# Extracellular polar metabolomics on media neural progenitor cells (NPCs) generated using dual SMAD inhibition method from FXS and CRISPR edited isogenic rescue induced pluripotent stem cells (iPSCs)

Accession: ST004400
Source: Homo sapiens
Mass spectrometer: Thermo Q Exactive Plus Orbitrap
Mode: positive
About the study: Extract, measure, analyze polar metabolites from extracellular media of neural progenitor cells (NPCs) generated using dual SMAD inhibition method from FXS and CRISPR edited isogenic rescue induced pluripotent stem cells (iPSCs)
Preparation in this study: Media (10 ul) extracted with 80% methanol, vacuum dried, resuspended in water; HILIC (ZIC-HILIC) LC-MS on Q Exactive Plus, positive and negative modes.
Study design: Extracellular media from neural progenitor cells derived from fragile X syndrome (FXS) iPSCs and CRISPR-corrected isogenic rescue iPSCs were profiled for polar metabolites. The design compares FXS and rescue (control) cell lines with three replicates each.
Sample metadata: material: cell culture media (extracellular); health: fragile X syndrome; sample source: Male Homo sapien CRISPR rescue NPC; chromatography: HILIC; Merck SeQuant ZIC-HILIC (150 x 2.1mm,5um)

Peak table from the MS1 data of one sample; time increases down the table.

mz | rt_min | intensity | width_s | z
208.022 | 1.11 | 9.6e4 | 12 | -
183.076 | 1.11 | 8.6e4 | 76 | -
104.037 | 1.11 | 4.4e4 | 17 | -
155.093 | 1.11 | 4.4e4 | 20 | -
206.067 | 1.13 | 6.3e4 | 79 | -
223.165 | 1.13 | 5.8e4 | 17 | -
201.159 | 1.13 | 5.6e4 | 9 | -
195.076 | 1.16 | 7.4e4 | 69 | -
192.088 | 1.16 | 6.4e4 | 43 | -
163.108 | 1.16 | 6.2e4 | 62 | -
170.092 | 1.16 | 6.0e4 | 97 | -
234.185 | 1.18 | 5.7e4 | 32 | -
175.119 | 1.18 | 5.3e4 | 29 | -
122.086 | 1.18 | 5.1e4 | 49 | -
172.169 | 1.18 | 5.1e4 | 36 | -
100.040 | 1.18 | 4.6e4 | 16 | -
125.084 | 1.18 | 4.4e4 | 9 | -
476.306 | 1.18 | 4.4e4 | 10 | -
106.053 | 1.20 | 6.9e4 | 43 | -
193.002 | 1.20 | 6.2e4 | 39 | -
193.155 | 1.20 | 4.9e4 | 30 | -
132.056 | 1.20 | 4.8e4 | 42 | -
200.058 | 1.23 | 4.7e4 | 16 | -
128.107 | 1.25 | 7.5e4 | 79 | -
85.040 | 1.25 | 5.9e4 | 10 | -
179.119 | 1.25 | 4.7e4 | 16 | -
156.065 | 1.28 | 5.0e4 | 26 | -
129.055 | 1.30 | 7.0e4 | 85 | -
215.157 | 1.30 | 5.2e4 | 30 | -
124.052 | 1.30 | 5.0e4 | 13 | -
337.296 | 1.32 | 8.7e4 | 52 | -
146.117 | 1.32 | 8.6e4 | 98 | -
208.022 | 1.32 | 8.3e4 | 12 | -
213.232 | 1.32 | 7.7e4 | 26 | -
91.095 | 1.32 | 7.7e4 | 98 | -
122.096 | 1.32 | 7.5e4 | 20 | -
144.927 | 1.37 | 4.7e4 | 26 | -
106.086 | 1.40 | 3.0e5 | 98 | -
163.112 | 1.40 | 6.8e4 | 55 | -
223.165 | 1.40 | 5.7e4 | 32 | -
